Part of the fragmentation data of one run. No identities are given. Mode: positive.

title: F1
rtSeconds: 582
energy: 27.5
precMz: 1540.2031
m_z: [125.0003,184.0739,185.0777,186.0780,198.0907,476.5359,631.0771]
rel: [38,999,126,41,11,12,11]

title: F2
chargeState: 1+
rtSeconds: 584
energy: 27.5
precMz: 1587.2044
m_z: [125.0002,184.0739,198.0895,753.6230,834.6093]
rel: [25,999,17,25,26]

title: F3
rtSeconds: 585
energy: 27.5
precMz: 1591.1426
m_z: [125.0001,146.9819,184.0739,185.0775,247.4283,252.2971,263.4966,301.7013,434.6144,583.1491,784.5889,1227.1099]
rel: [18,32,999,69,11,12,12,14,14,13,19,18]

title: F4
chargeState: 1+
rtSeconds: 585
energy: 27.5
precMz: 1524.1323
m_z: [124.9991,128.3988,184.0739,519.7245,566.0981,766.5768,790.5693,865.3721]
rel: [23,18,999,21,20,20,26,22]

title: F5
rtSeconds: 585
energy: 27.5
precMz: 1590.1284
m_z: [125.0004,146.9824,184.0738,185.0775,186.0787,198.0899,608.3741,623.5037,647.5145,649.5269,689.4095,747.4944,806.5645,1049.6691]
rel: [30,35,999,71,17,22,15,41,18,18,17,29,25,18]

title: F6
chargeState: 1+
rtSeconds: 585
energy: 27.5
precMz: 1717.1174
m_z: [146.9816,184.0735,623.4975,624.5073,625.5216,646.5511,647.5016,771.5025,830.5779,840.0504,945.9369,1187.8357,1249.7476,1276.9308]
rel: [203,212,100,101,102,121,999,223,161,75,68,77,71,67]

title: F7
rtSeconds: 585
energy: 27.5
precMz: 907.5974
m_z: [89.0602,91.9489,153.0422,441.6981,534.4866]
rel: [477,999,253,309,281]

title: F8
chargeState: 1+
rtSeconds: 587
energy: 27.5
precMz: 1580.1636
m_z: [124.9998,146.9814,184.0739,185.0760,198.0896,383.0747,772.5930,1056.0382,1288.5912]
rel: [23,15,999,12,15,10,10,10,12]

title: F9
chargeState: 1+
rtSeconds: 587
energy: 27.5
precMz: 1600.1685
m_z: [124.9997,146.9821,184.0496,184.0740,184.0977,185.0769,198.0900,298.8948,334.6203,338.4200,623.5165,647.5043,1010.6693,1306.3912]
rel: [42,21,18,999,15,51,19,12,12,13,15,29,17,16]

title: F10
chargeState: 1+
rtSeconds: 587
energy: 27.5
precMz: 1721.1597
m_z: [125.0002,146.9818,184.0739,185.0772,187.7313,223.5308,262.9019,370.1415,394.1652,439.3178,834.6035]
rel: [43,11,999,43,11,11,13,12,15,14,22]

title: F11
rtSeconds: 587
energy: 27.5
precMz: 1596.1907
m_z: [124.9997,146.9818,184.0739,185.0764,186.0781,195.2168,198.0881,307.3651,494.1525,623.5041,647.5045,729.4880,1034.1743,1101.2592]
rel: [28,71,999,108,52,20,40,23,28,37,94,60,36,34]

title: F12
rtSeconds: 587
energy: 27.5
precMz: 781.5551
m_z: [86.0967,91.9470,91.9534,146.9821,147.9851,184.0740,185.0776,403.4193,575.5016,576.5092,597.4824,598.4913,601.5854,722.4810]
rel: [302,72,207,999,37,899,76,36,43,159,37,532,35,85]

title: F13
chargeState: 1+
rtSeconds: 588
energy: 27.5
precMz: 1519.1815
m_z: [106.7762,127.3678,184.0739,185.0781,222.8263,260.5782,265.1339,953.4875,981.0867,1437.1407,1472.8556]
rel: [32,23,999,43,22,25,26,28,31,30,32]

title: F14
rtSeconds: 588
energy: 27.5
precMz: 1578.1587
m_z: [124.9994,135.2453,141.7873,146.9819,147.6887,184.0739,185.0766,198.0892,262.7053,326.0004,611.5001,623.5045,647.5135,1328.0465]
rel: [29,15,16,66,16,999,78,21,24,23,35,33,38,37]

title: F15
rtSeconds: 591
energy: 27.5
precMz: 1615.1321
m_z: [146.9821,184.0739,198.0889,623.5044,624.5081,635.5001,636.5107,646.5586,647.4944,648.5091,673.5163,759.4977,770.5476,818.5690]
rel: [237,999,67,119,76,204,156,99,79,76,69,91,58,66]

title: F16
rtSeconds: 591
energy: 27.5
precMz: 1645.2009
m_z: [124.5758,125.0002,146.9820,184.0739,185.0766,284.7086,315.8863,646.5601,1491.8215]
rel: [13,25,37,999,63,22,23,36,34]

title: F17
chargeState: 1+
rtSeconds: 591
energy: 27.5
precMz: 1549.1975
m_z: [121.6484,124.9998,130.9247,146.9813,156.8095,184.0739,262.1209,270.6105,314.5734,374.5583,716.1971,796.5822]
rel: [15,34,11,22,12,999,18,17,19,20,27,34]

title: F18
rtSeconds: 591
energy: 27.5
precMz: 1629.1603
m_z: [146.9816,184.0738,506.8681,611.5100,635.5062,636.5089,646.5757,647.5098,650.5228,673.5283,773.5178,859.5089,1081.0135,1602.1512]
rel: [316,999,131,145,285,294,109,106,132,120,105,116,112,115]

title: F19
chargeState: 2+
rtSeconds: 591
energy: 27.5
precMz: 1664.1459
m_z: [258.6955,646.5575,647.5019,673.5172,674.5262,770.5447,771.5140,797.5151,829.6264,830.5815,856.5904,1185.7517,1785.7588,2989.9727]
rel: [161,930,433,999,195,678,438,453,291,461,413,192,205,223]

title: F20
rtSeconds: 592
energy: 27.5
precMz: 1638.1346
m_z: [146.9819,184.0737,342.7498,457.0204,635.5112,646.5576,647.5037,647.5668,648.5033,770.5523,771.5366,830.5787,1045.5885,1114.9728]
rel: [476,625,135,146,236,999,800,221,182,456,433,228,209,188]

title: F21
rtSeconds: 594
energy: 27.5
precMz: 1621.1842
m_z: [116.1955,133.0054,146.9819,184.0738,185.0765,327.2152,454.2495,517.2279,571.9399,646.5552,767.9039]
rel: [31,28,45,999,49,35,48,50,50,102,42]

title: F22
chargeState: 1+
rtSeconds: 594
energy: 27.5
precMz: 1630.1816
m_z: [124.9999,146.9816,147.4850,184.0739,185.0770,197.0482,257.1848,260.8369,480.4095,495.3516,646.5556,706.0972,1427.5925,1525.1302]
rel: [31,38,22,999,65,27,25,26,30,28,45,38,38,38]

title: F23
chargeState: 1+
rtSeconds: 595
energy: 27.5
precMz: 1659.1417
m_z: [124.9996,128.7399,146.9819,168.8641,171.1431,184.0739,448.5294]
rel: [42,24,77,31,29,999,49]

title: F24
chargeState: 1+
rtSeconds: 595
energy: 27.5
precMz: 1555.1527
m_z: [125.0002,146.9815,148.5032,184.0738,185.0774,213.2666,224.8298,293.8731,329.8155,492.5079,516.4030,615.7142,635.5044,646.5602]
rel: [24,47,24,999,43,29,27,39,35,36,41,45,41,51]

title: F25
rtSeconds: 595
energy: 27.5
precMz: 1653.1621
m_z: [146.9819,184.0737,257.5779,266.0461,442.7206,635.5094,636.5160,646.5566,673.5237,674.5269,760.5126,771.5480,798.5226,1250.9131]
rel: [979,999,294,254,298,788,492,368,808,533,417,396,430,398]

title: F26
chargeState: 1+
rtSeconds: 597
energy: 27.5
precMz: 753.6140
m_z: [86.0966,91.9526,125.0002,184.0740]
rel: [36,10,11,999]

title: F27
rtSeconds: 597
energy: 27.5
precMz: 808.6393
m_z: [86.0967,125.0000,184.0741,185.0772]
rel: [45,18,999,40]

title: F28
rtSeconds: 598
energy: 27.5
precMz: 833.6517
m_z: [86.0967,87.1002,91.9523,146.9822,147.9862,184.0739,185.0770,309.2814,358.2950,387.9892,628.5389,649.5150,650.5198,774.5060]
rel: [181,17,47,449,16,999,21,18,15,15,68,51,290,43]

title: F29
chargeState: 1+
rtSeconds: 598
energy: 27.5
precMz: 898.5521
m_z: [86.0969,91.9533,146.9821,319.3476,482.5277,591.6543,625.5222,647.4842,706.1010,771.4963,830.5858]
rel: [590,477,555,123,162,171,151,999,149,255,173]

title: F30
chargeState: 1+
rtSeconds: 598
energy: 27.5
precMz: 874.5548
m_z: [68.0403,86.0968,91.9499,144.9175,146.9824,184.0740,248.8934,623.5009,690.6255,747.4863,806.5749]
rel: [114,378,592,136,999,420,136,808,178,406,263]

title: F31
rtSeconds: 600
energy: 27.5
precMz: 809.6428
m_z: [86.0966,125.0002,184.0740,185.0775,186.0774]
rel: [45,16,999,147,14]

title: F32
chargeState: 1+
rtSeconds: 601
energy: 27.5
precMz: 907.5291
m_z: [69.0715,91.9482,91.9540,161.8448,286.9906,324.3379,333.8333,367.0014,383.2682,907.5203]
rel: [63,103,199,87,999,65,63,67,78,197]

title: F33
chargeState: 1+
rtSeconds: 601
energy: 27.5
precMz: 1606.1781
m_z: [118.3296,127.3653,131.2222,146.9817,184.0741,228.3908,245.0379,304.0247,530.9160,635.5049,675.5060,732.4813]
rel: [44,53,46,77,999,69,69,75,82,102,87,93]

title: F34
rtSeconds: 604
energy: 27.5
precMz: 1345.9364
m_z: [495.2669,496.2702,497.2740,551.3300,552.3332,553.3359,554.3391,607.3922,608.3959,609.4000,610.4011,663.4576,664.4603,665.4625]
rel: [542,822,464,572,999,703,160,430,857,726,268,135,370,361]

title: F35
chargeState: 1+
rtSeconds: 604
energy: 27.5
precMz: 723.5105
m_z: [55.0289,57.0699,60.0555,91.9510,383.1432,439.2044,495.2674,551.3302,607.3929,663.4558]
rel: [60,20,23,13,21,176,999,795,348,61]

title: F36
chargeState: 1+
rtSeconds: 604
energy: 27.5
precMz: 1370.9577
m_z: [164.2126,397.8998,439.2026,495.2675,551.3301,607.3929,663.4555,1160.1990,1323.7671]
rel: [12,15,68,667,999,957,589,15,17]

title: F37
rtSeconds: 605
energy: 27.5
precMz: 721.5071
m_z: [52.0450,59.0608,61.8876,91.9493,184.0739,185.0780,186.0789,500.1894,501.0935,638.4985,691.6462]
rel: [14,999,14,45,175,60,25,17,22,18,19]

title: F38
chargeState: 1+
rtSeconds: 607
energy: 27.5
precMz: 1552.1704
m_z: [124.9997,146.9818,184.0739,184.0979,198.0892,205.6319,597.4908,611.5034,731.5079,768.5942,1331.7677]
rel: [23,35,999,16,21,10,20,23,13,20,18]

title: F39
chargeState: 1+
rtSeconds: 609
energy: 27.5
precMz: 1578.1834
m_z: [125.0003,146.9822,184.0739,185.0772,198.0898,611.5005,623.5031,649.5229,735.5005,747.4977,768.5999,773.5126,794.5868,810.6155]
rel: [31,42,999,10,16,31,30,21,23,12,21,12,15,11]

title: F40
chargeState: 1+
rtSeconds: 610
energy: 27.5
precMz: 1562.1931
m_z: [124.9995,146.9820,184.0738,185.0764,198.0888,589.5215,607.5097,611.5041,731.5012,735.4985,757.5148,768.5972,794.5808,887.7938]
rel: [35,52,999,12,28,15,31,69,83,23,14,14,30,11]

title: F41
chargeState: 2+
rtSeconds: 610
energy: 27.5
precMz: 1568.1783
m_z: [611.5038,612.5035,649.5156,731.5053,732.5074,736.5022,758.5751,772.5891,784.5872,790.5784,794.5891,795.5973,796.5929,810.5995]
rel: [273,344,327,427,271,434,341,388,345,266,613,999,520,289]

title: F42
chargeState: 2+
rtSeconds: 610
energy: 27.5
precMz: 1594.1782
m_z: [607.5069,611.5022,649.5201,650.5211,731.5032,732.5037,735.4926,757.5178,784.5878,790.5765,794.5759,810.6035,816.5905,832.5975]
rel: [319,515,444,260,768,278,306,605,999,420,523,962,458,347]

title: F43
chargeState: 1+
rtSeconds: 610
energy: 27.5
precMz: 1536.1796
m_z: [125.0002,146.9821,184.0738,185.0774,198.0887,278.1953,879.8548,952.0662]
rel: [31,25,999,61,17,11,10,10]

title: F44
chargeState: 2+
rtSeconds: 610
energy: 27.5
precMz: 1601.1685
m_z: [607.5113,649.5198,650.5239,731.4977,732.5046,757.5161,758.5187,773.5137,774.5159,790.5735,791.5797,816.5937,832.5856,833.5908]
rel: [424,869,356,999,687,583,311,503,537,412,388,370,415,405]

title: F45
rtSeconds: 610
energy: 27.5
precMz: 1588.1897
m_z: [124.9998,146.9823,184.0739,198.0896,607.5098,611.4991,623.5062,633.5260,649.5231,731.5015,735.4957,757.5188,794.5871,816.5900]
rel: [36,129,999,35,22,81,29,87,22,43,52,139,56,38]

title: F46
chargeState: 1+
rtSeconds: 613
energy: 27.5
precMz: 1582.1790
m_z: [124.9998,146.9819,184.0739,185.0773,198.0896,649.5233,650.5314,731.5093,757.5216,772.5950,794.5779,810.6096]
rel: [25,36,999,18,18,20,13,23,12,21,13,18]

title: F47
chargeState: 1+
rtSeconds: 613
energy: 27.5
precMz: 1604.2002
m_z: [124.9997,146.9822,184.0739,198.0898,589.5193,611.5022,623.5077,649.5177,650.5195,735.5005,773.5135,794.5989,810.6141,832.5887]
rel: [26,60,999,23,14,38,10,75,13,19,32,28,17,22]

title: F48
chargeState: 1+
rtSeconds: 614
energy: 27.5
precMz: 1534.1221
m_z: [123.1161,125.0004,146.9823,184.0739,202.0765,298.1895,304.4001,477.1420,722.6898,810.6075]
rel: [13,32,19,999,15,13,17,15,19,29]

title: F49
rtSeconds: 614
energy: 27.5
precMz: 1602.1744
m_z: [146.9823,184.0739,198.0892,611.5063,623.5095,633.5328,649.5245,650.5232,731.5065,732.5142,747.5036,757.5228,773.5197,774.5188]
rel: [165,999,68,57,53,51,149,76,94,57,44,60,44,46]

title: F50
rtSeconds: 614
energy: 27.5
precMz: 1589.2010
m_z: [146.9821,184.0739,185.0770,198.0890,611.5053,633.5245,731.5024,732.5049,757.5117,758.5197,773.5218,794.5778,795.5845,1532.3995]
rel: [126,999,85,34,43,48,45,38,72,33,43,35,33,36]

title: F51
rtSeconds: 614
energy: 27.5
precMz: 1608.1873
m_z: [146.9816,184.0739,185.0772,198.0896,611.5031,612.5192,633.5258,649.5217,662.1644,757.5150,773.5082,832.0160,1323.7546,1444.7603]
rel: [97,999,77,37,39,27,33,49,27,39,26,27,27,29]

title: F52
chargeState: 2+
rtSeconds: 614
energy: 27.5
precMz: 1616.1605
m_z: [611.5086,623.4992,633.5283,649.5199,650.5268,731.5065,735.5013,747.5006,757.5167,773.5176,794.5696,806.5750,832.5826,833.5991]
rel: [389,817,321,999,316,382,341,445,691,696,525,707,989,296]

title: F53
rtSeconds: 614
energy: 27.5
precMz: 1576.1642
m_z: [138.6442,146.9818,166.9592,171.4365,173.7289,184.0740,198.0892,208.6483,247.8480,649.5176,757.5105,1166.8645,1345.5553]
rel: [29,142,28,29,29,999,55,30,36,57,62,55,59]

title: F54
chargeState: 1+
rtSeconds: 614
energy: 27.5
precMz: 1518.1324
m_z: [146.9823,184.0738,185.0781,274.2741,611.5042,795.5786,852.2667,911.2585,1017.9700,1167.7769]
rel: [57,999,67,27,34,31,27,29,28,28]

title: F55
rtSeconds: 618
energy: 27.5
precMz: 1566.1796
m_z: [124.9997,139.6389,146.9820,184.0740,185.0772,216.2087,374.5017,461.8176,485.3755,1406.3718]
rel: [25,18,43,999,35,18,21,25,27,32]

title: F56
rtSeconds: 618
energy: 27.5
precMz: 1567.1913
m_z: [119.8556,142.5834,146.9818,184.0739,185.0769,191.4205,222.5582,356.5704,403.3140,409.4407,806.9788,966.9108,1096.1836,1457.1095]
rel: [18,19,45,999,79,21,20,23,28,26,29,38,35,39]

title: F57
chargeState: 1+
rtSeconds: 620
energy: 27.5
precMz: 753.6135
m_z: [86.0967,91.9504,146.9822,184.0740,570.5238,694.5177]
rel: [104,30,67,999,267,76]

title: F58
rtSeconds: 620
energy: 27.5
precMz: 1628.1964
m_z: [124.9998,146.9822,184.0740,198.0891,570.5255,611.5042,649.5239,651.5397,673.5195,674.5238,694.5311,794.5964,797.5104,856.5880]
rel: [34,74,999,30,25,52,23,33,170,26,26,47,56,43]

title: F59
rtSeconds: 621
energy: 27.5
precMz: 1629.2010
m_z: [124.9996,146.9824,184.0739,185.0775,198.0891,611.5041,612.5025,649.5228,651.5307,673.5192,674.5184,794.5990,797.5139,798.5185]
rel: [30,65,999,51,30,26,21,22,20,128,78,20,49,26]

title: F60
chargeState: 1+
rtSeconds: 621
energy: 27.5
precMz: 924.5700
m_z: [71.0735,86.0967,91.9519,131.0864,146.9822,469.2671,513.2379,651.5352,673.3994,673.5182,673.6391,797.5100,848.6700,856.5820]
rel: [17,256,130,16,452,21,29,118,20,999,21,291,16,112]

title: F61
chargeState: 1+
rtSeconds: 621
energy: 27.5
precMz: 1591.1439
m_z: [146.9822,184.0740,551.5061,573.4872,574.4868,673.5193,674.5221,697.4770,698.4823,756.5475,757.5610,797.5085,798.5156,856.5877]
rel: [938,402,179,503,217,999,730,297,182,271,196,327,306,175]

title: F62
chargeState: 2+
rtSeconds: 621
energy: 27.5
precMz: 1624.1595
m_z: [607.5028,673.5194,674.5250,694.5210,731.5027,756.5555,790.5789,797.5034,798.5154,856.5859,857.5914,1259.6128,1577.5513,2682.1833]
rel: [146,999,300,157,467,145,358,538,232,541,163,122,156,137]

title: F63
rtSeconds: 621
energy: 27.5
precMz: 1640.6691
m_z: [146.9822,184.0735,198.0894,570.5231,573.4887,623.5031,651.5396,673.5188,674.5232,756.5540,797.5123,798.5116,856.5806,857.5931]
rel: [404,274,92,92,83,117,88,999,334,87,403,149,222,108]

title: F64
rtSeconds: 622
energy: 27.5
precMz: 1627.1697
m_z: [146.9821,184.0740,196.1872,198.0900,238.3570,382.5015,593.2587,646.1061,649.5145,673.5190,674.5240,675.5361,799.5228,856.5925]
rel: [450,999,67,75,68,87,98,89,91,520,262,85,133,146]

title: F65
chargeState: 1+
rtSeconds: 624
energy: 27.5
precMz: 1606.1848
m_z: [125.0006,146.9823,184.0740,185.0775,198.0896,239.1765,427.2182,551.5000,570.5250,590.9484,656.1156,673.5246,772.5881,999.3497]
rel: [27,63,999,46,28,17,17,18,24,19,18,62,20,23]

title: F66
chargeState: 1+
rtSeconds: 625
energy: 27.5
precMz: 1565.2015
m_z: [124.9998,146.9818,184.0739,198.0898,834.6001,1107.8018]
rel: [34,28,999,16,23,11]

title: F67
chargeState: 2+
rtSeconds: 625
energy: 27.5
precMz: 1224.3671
m_z: [551.5074,573.4882,673.5182,674.5209,675.5314,697.4856,698.4908,756.5515,757.5601,797.5101,798.5151,799.5210,856.5893,857.5912]
rel: [110,197,999,735,160,195,147,263,173,577,343,99,407,264]

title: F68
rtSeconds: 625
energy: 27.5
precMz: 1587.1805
m_z: [146.9818,184.0740,198.0902,570.5240,651.5399,673.5192,679.3119,694.5187,753.5971,756.5547,797.5103,856.5800,942.6022,1089.8350]
rel: [225,999,57,615,72,463,58,498,106,66,176,109,56,67]

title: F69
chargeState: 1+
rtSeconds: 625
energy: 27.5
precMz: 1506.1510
m_z: [125.0008,146.9827,184.0739,185.0779,186.0782,214.7982,422.4667,528.0170,545.4987]
rel: [45,44,999,32,21,21,23,25,21]

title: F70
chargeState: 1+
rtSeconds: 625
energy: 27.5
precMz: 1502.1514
m_z: [111.1758,146.9818,158.9363,184.0739,309.1936,389.6067,473.4073,708.5071,756.5437,1212.4418,1319.4833]
rel: [34,58,27,999,33,32,29,33,43,35,34]

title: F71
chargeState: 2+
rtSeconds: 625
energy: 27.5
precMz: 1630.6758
m_z: [673.5164,674.5205,697.4854,756.5558,782.5645,797.5148,798.5162,834.5983,856.5891,857.5974,858.6024,1355.3046,1481.7886,2600.6587]
rel: [999,917,270,497,288,487,357,268,602,466,320,275,271,275]

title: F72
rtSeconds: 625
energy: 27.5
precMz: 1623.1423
m_z: [146.9818,184.0739,198.0900,204.8145,266.1160,380.1613,500.0969,673.5208,674.5253,694.5192,753.5980,797.5156,1060.0237,1385.7491]
rel: [171,999,51,44,49,49,66,175,85,77,93,89,70,77]

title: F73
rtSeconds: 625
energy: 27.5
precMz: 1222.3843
m_z: [86.0967,91.9495,93.8782,146.9821,148.8725,437.4040,570.5269,571.5314,638.8677,673.5203,674.5172,694.5132,724.8896,935.1044]
rel: [499,999,182,938,146,200,874,190,195,914,447,352,179,206]

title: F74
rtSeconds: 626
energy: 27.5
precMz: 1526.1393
m_z: [119.9454,136.3712,146.9821,184.0738,190.8441,268.6985,370.8259,467.9428,697.4777,707.5023,733.5156,756.5447,1231.8059]
rel: [34,35,145,999,36,37,40,38,38,59,39,61,43]

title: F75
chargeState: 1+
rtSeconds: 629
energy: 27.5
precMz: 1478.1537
m_z: [125.0006,184.0739,185.0770,198.0893,259.9369,372.4354,1171.7543]
rel: [31,999,51,30,21,23,69]

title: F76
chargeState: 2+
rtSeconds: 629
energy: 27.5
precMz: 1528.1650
m_z: [394.2370,560.6713,570.5280,599.5038,600.5007,694.5204,697.4894,723.4984,756.5589,768.5921,782.5714,794.6047,1601.8627,2775.4502]
rel: [270,267,419,826,376,499,321,559,586,429,999,640,375,386]

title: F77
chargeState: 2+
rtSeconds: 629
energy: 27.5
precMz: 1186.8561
m_z: [573.4871,577.5237,599.5038,600.5115,673.5172,674.5209,697.4819,723.4965,756.5507,782.5641,783.5734,797.5123,798.5100,856.5915]
rel: [499,233,660,217,999,441,481,597,525,661,235,514,251,470]

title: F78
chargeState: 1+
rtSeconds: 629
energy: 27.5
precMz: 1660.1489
m_z: [122.0965,124.9995,146.9816,150.1403,162.2726,164.3301,170.8155,184.0740,400.7107,649.5196,652.9739,673.5225]
rel: [30,51,101,31,35,32,33,999,51,89,55,82]

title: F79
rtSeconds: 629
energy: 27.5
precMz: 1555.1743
m_z: [146.9823,184.0740,185.0774,198.0897,551.5068,573.4893,577.5146,599.5031,600.5131,649.5258,723.5044,756.5583,782.5784,783.5858]
rel: [221,999,55,32,35,43,41,103,46,55,66,35,55,52]

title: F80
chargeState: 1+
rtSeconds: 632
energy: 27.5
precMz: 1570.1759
m_z: [125.0002,146.9819,184.0740,185.0774,198.0894,760.5872,810.6047]
rel: [27,13,999,20,25,25,19]

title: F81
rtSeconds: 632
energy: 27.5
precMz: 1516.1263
m_z: [146.9822,176.5542,184.0737,191.2992,198.0898,414.5942,551.5049,573.4877,577.5201,599.5034,697.4801,723.4948,756.5533,782.5701]
rel: [999,29,253,27,75,29,229,464,194,580,374,336,318,342]

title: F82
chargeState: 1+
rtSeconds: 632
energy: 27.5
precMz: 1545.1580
m_z: [146.9823,184.0740,185.0773,578.5261,599.5024,600.5067,601.5082,723.4988,724.4994,725.5054,782.5630,783.5773,784.5750,785.5830]
rel: [293,999,73,53,134,203,123,60,150,86,74,135,100,53]

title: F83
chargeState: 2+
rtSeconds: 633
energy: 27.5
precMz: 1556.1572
m_z: [577.5207,599.5010,600.5052,623.5114,649.5190,723.5001,724.4998,756.5553,760.5919,782.5742,783.5756,795.6210,850.8533,1861.0242]
rel: [383,909,400,226,323,875,277,289,319,999,620,206,202,272]

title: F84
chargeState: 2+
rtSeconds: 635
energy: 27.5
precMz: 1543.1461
m_z: [467.2546,577.5208,578.5247,599.5029,600.5062,723.4957,724.4997,725.5004,774.6036,775.6098,782.5694,783.5726,784.5705,1543.1477]
rel: [33,240,120,785,434,694,427,18,26,19,999,689,27,40]

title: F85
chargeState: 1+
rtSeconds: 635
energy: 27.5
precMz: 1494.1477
m_z: [125.0002,184.0739,185.0773,198.0897,734.5708,735.5723,760.5851,761.5872]
rel: [28,999,56,16,15,12,13,11]

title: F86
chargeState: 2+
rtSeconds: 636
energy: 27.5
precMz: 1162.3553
m_z: [198.0895,467.2557,526.3301,577.5200,578.5229,599.4225,599.5028,600.5061,723.4963,724.5003,782.4435,782.5693,783.5721,784.5692]
rel: [41,36,23,326,99,18,999,267,805,238,18,902,349,21]

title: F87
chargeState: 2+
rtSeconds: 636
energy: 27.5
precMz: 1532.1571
m_z: [478.3319,504.3468,577.5220,578.5255,599.5027,600.5061,723.4956,724.5003,760.5876,761.5898,782.5686,783.5728,1151.8588,1532.1721]
rel: [93,190,220,72,665,273,621,304,447,216,999,408,74,112]

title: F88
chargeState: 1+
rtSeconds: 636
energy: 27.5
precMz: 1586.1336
m_z: [124.9997,146.9820,184.0739,184.0983,185.0776,186.0789,337.1030,375.7392,476.8535,540.7492,599.5046,723.4952,760.5928,782.5714]
rel: [33,24,999,15,13,12,12,14,13,13,43,18,42,24]

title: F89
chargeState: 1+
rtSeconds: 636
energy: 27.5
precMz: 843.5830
m_z: [59.9794,63.0009,64.0111,82.9112,91.9534,125.8978,398.1446,481.2877,483.6808,831.4681]
rel: [161,124,156,152,999,138,177,175,166,204]

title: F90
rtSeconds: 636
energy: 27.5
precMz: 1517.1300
m_z: [146.9821,184.0741,551.5033,573.4854,574.4860,599.5052,600.5031,697.4757,723.4868,724.4945,756.5499,757.5540,782.5609,783.5671]
rel: [999,808,164,312,166,383,223,191,158,199,274,197,217,153]

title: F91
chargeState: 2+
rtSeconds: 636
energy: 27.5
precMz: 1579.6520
m_z: [577.5220,599.5002,600.5059,604.8816,673.5203,702.8398,723.4944,724.4956,782.5684,783.5747,797.5099,856.5775,906.8201,2157.7961]
rel: [258,898,118,103,313,112,619,159,999,180,191,174,136,150]

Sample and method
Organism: Mus musculus
Instrument: Thermo Q Exactive Orbitrap
Treatment: vehicle
Medium: high-fat diet
Material: blood plasma
Sample: chromatography: Reversed phase; Thermo Acclaim C30 (150 x 2.1mm,3um); diet: HFD
Project: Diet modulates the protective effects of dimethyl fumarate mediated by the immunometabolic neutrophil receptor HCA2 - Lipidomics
